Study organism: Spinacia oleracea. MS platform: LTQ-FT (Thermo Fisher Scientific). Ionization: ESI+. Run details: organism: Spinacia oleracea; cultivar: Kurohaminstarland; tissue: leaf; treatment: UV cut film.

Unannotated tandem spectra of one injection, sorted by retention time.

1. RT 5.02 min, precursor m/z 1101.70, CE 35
339.09	4
391.26	4
485.29	16
486.25	7
607.27	11
632.37	4
647.29	26
665.21	100
891.42	5
892.36	9
988.41	7
1043.48	12
1083.56	22

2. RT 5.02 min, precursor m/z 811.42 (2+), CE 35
666.08	25
679.72	39
680.44	42
722.60	17
736.53	100
737.40	19
788.06	17
793.55	6
1065.40	11
1066.41	7
1164.44	21
1165.43	16
1221.48	11
1222.50	8

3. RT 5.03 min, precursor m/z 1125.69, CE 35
996.58	9
1039.62	6
1066.60	19
1067.57	100
1068.65	8
1097.65	4
1107.56	32

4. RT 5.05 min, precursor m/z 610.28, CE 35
195.09	16
236.23	7
365.19	10
366.15	4
368.22	8
397.20	75
398.18	19
436.08	11
448.19	100
449.29	22
577.19	17
578.29	8

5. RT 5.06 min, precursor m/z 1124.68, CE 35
864.47	4
995.53	10
1038.65	6
1065.69	30
1066.59	100
1067.69	8
1105.99	11
1106.64	23

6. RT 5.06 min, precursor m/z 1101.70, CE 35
339.16	6
485.24	16
486.19	10
607.27	10
647.29	23
665.23	100
891.40	6
892.25	5
1043.34	19
1083.52	19

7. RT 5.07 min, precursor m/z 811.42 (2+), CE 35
666.18	18
667.01	11
679.57	11
680.27	96
681.34	11
722.72	17
736.73	100
737.35	37
788.53	21
793.70	15
1066.56	12
1164.56	12
1165.43	23
1222.35	15

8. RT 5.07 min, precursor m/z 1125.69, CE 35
996.59	9
1039.68	5
1066.49	29
1067.53	100
1068.61	8
1097.73	5
1106.88	7
1107.64	25

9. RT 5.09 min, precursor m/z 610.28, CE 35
195.19	17
236.11	7
365.22	13
366.20	6
368.18	10
397.23	80
398.22	20
436.07	14
448.16	100
449.15	23
577.29	19
578.20	7

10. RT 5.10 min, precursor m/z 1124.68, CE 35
995.51	8
1038.48	6
1065.64	22
1066.56	100
1067.63	8
1106.57	28

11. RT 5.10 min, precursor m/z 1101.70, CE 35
339.06	5
485.27	14
486.21	6
607.31	9
647.27	23
665.18	100
891.34	4
892.39	4
970.41	4
1043.29	15
1083.63	18

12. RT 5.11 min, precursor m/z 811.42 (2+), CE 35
666.17	25
679.92	32
680.64	68
722.73	20
723.44	9
728.05	10
736.24	16
736.87	100
737.79	10
788.39	15
1066.52	9
1164.49	15
1165.51	24
1222.47	11

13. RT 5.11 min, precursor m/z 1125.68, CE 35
865.40	6
996.56	10
1039.64	7
1066.85	49
1067.59	100
1068.71	9
1097.49	5
1106.85	6
1107.58	33

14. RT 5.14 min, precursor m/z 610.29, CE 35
195.10	15
236.17	7
365.20	12
366.23	4
368.23	9
397.22	80
398.21	20
436.12	12
448.16	100
449.15	25
577.17	17
578.22	7

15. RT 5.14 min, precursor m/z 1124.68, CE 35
994.57	6
995.54	9
1038.59	6
1065.51	60
1066.52	100
1067.52	6
1105.57	15
1106.56	29

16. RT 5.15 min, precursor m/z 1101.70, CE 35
339.20	7
485.23	15
486.31	6
504.25	7
607.24	11
647.27	23
665.27	100
892.31	6
988.46	5
1043.40	18
1083.53	21

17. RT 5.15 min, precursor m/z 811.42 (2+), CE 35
666.20	27
679.77	25
680.44	55
722.64	17
736.66	100
737.47	24
788.13	19
793.47	9
1065.39	8
1066.41	7
1164.47	17
1165.54	16
1221.48	9
1222.54	10

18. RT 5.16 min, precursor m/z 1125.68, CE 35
995.75	4
996.56	7
1039.51	6
1065.60	4
1066.59	31
1067.55	100
1068.65	7
1097.69	4
1106.70	7
1107.62	26

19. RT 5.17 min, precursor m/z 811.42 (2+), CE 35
666.08	23
680.05	64
680.92	15
722.62	17
736.59	100
737.43	16
788.04	16
793.12	7
1065.41	9
1066.35	6
1164.45	23
1165.50	15
1221.45	9
1222.50	8

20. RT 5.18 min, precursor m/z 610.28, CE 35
195.12	16
236.16	8
365.23	12
366.24	5
368.13	10
397.24	79
398.22	20
436.07	13
448.18	100
449.28	22
577.19	19
578.20	7

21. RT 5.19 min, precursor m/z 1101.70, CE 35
339.14	6
485.25	15
486.19	10
504.21	5
536.20	4
607.16	11
632.15	6
647.24	20
665.24	100
859.46	5
891.38	5
892.41	8
1043.23	20
1083.55	17

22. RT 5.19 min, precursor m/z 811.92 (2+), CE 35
666.49	27
680.18	34
680.80	27
681.57	9
722.61	10
723.46	11
728.15	7
737.02	100
737.92	13
788.60	16
1164.44	7
1165.44	13
1166.51	16
1222.54	9

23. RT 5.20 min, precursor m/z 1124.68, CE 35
994.62	6
995.54	5
1038.64	6
1065.53	57
1066.54	100
1067.66	8
1105.56	14
1106.58	27

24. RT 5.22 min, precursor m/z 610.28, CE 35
195.16	16
236.23	7
365.25	12
366.31	5
368.14	9
397.26	80
398.30	18
436.15	14
448.19	100
449.18	21
577.26	18
578.34	6

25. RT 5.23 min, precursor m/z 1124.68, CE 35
994.54	5
995.56	9
1038.59	6
1065.51	58
1066.53	100
1067.61	5
1105.57	15
1106.54	27

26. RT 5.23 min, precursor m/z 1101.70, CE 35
339.17	6
391.16	5
485.35	12
486.28	7
514.33	4
536.33	4
607.28	12
647.29	26
665.17	100
834.31	5
891.32	5
892.23	5
1043.40	22
1083.47	26

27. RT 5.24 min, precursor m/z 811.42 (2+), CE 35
666.05	25
679.81	35
680.49	39
722.36	9
723.06	13
736.52	100
737.38	18
788.06	14
793.57	8
1065.35	9
1164.42	20
1165.44	13
1221.48	11
1222.50	8

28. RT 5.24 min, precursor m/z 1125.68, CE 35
996.54	8
1039.68	5
1066.73	40
1067.57	100
1068.69	5
1106.84	9
1107.60	24

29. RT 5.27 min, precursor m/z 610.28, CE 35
195.16	16
236.18	8
365.22	11
366.23	4
368.20	8
397.21	80
398.24	19
436.20	12
448.20	100
449.20	23
577.21	19
578.22	6

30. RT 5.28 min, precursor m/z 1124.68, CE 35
994.53	5
995.57	8
1038.59	6
1065.53	61
1066.53	100
1067.57	6
1105.59	15
1106.58	28
